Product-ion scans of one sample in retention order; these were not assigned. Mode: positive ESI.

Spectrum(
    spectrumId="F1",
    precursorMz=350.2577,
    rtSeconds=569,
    peaks=[(112.0294, 8), (113.0254, 5), (131.0009, 12), (151.0016, 5), (166.9793, 5), (169.0108, 6), (214.2177, 5), (223.0445, 15), (231.1461, 10), (240.1577, 9), (241.2423, 6), (295.1934, 6), (313.2021, 15), (329.2221, 5), (331.2113, 8), (332.2174, 7), (333.2521, 5), (350.2570, 100)]
)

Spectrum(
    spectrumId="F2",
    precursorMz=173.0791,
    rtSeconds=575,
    peaks=[(90.9483, 11), (100.9390, 20), (113.9398, 12), (115.9610, 10), (124.9555, 13), (132.0017, 6), (148.9860, 15), (149.9137, 13), (149.9601, 14), (150.0057, 12), (151.9316, 14), (155.9724, 13), (173.0786, 100)]
)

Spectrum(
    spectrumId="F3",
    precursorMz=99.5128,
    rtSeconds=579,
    peaks=[(87.0054, 100), (88.0053, 47), (89.9866, 32), (96.0107, 33), (97.0106, 97)]
)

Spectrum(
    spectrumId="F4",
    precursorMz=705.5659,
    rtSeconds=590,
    peaks=[(184.0701, 5), (347.1907, 1), (347.2527, 1), (349.2701, 100), (350.2726, 17), (351.2843, 4), (379.2814, 17), (380.2820, 2), (703.5680, 1)]
)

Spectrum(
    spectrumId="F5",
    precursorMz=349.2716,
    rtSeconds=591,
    peaks=[(98.9856, 5), (127.9972, 6), (133.0904, 9), (149.0951, 5), (158.9059, 4), (170.9894, 5), (209.1487, 4), (215.1327, 4), (262.0380, 7), (277.1242, 6), (288.1584, 5), (311.0823, 5), (325.0154, 10), (345.1552, 5), (347.1858, 5), (347.2330, 7), (347.3150, 5), (349.2707, 100)]
)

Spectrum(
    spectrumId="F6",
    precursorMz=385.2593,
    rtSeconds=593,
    peaks=[(121.0983, 13), (185.0031, 14), (199.0258, 21), (224.1005, 15), (231.0094, 30), (235.0701, 12), (237.0961, 14), (261.0428, 26), (265.2521, 100), (336.1845, 24), (338.2291, 11), (339.2879, 24), (354.1953, 16), (355.1849, 30), (363.2374, 11), (363.7768, 15), (383.1340, 11), (385.2619, 48)]
)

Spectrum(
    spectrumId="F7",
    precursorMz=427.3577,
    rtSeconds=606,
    peaks=[(84.0428, 10), (97.1018, 15), (137.0956, 9), (149.1031, 17), (157.1066, 10), (163.1109, 21), (165.0905, 60), (166.0905, 12), (175.1130, 10), (187.1143, 10), (201.1216, 9), (205.1251, 14), (216.9317, 10), (344.2828, 14), (356.8259, 10), (407.3635, 13), (425.2875, 43), (427.3525, 100)]
)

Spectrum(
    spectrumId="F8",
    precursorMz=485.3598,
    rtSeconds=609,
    peaks=[(138.0705, 6), (147.0747, 7), (188.0431, 5), (213.1150, 6), (282.3006, 4), (292.1646, 4), (331.2564, 5), (336.7903, 7), (348.2596, 4), (363.2169, 5), (424.0399, 5), (445.1442, 9), (446.1352, 5), (447.2632, 4), (462.2492, 6), (463.7490, 5), (483.3757, 10), (485.3554, 100)]
)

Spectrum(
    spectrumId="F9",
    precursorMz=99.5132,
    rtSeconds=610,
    peaks=[(79.9999, 27), (88.0060, 39), (97.0092, 100), (98.0075, 61)]
)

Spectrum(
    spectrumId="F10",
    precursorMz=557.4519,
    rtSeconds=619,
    peaks=[(108.0450, 4), (133.0867, 3), (140.0690, 3), (172.0924, 3), (180.9584, 3), (192.9552, 3), (291.7061, 4), (301.1664, 6), (301.2121, 100), (302.2132, 16), (401.2732, 3), (438.2790, 3), (444.0828, 3), (497.2957, 3), (515.1421, 3), (555.3719, 6), (555.8635, 3), (557.4587, 5)]
)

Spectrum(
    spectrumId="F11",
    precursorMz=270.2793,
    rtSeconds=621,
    peaks=[(95.0897, 9), (131.0008, 9), (135.0054, 12), (140.9998, 17), (160.1147, 9), (168.9797, 12), (189.1146, 9), (223.1476, 17), (232.1257, 8), (262.7360, 10), (270.2758, 100)]
)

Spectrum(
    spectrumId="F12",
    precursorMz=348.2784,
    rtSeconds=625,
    peaks=[(125.0934, 17), (130.0954, 13), (135.1162, 13), (143.9616, 20), (176.9543, 16), (188.9856, 20), (213.1807, 14), (247.2346, 14), (279.1070, 19), (285.0193, 13), (311.2937, 100), (311.9477, 16), (312.2936, 28), (323.2163, 12), (339.2292, 20), (339.2678, 20), (340.2281, 14), (348.2795, 71)]
)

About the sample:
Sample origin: Mus musculus
Mass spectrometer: maXis
Preparation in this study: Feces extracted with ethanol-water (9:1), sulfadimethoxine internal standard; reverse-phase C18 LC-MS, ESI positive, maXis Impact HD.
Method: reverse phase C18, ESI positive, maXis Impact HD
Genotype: wild type
Time: 11 months
Antibiotics: none
Material: feces
Strain: C57Bl/6
Health: NASH, obesity, HCC
Extract: ethanol-water (9:1)
Treatment: high-fat diet
Project: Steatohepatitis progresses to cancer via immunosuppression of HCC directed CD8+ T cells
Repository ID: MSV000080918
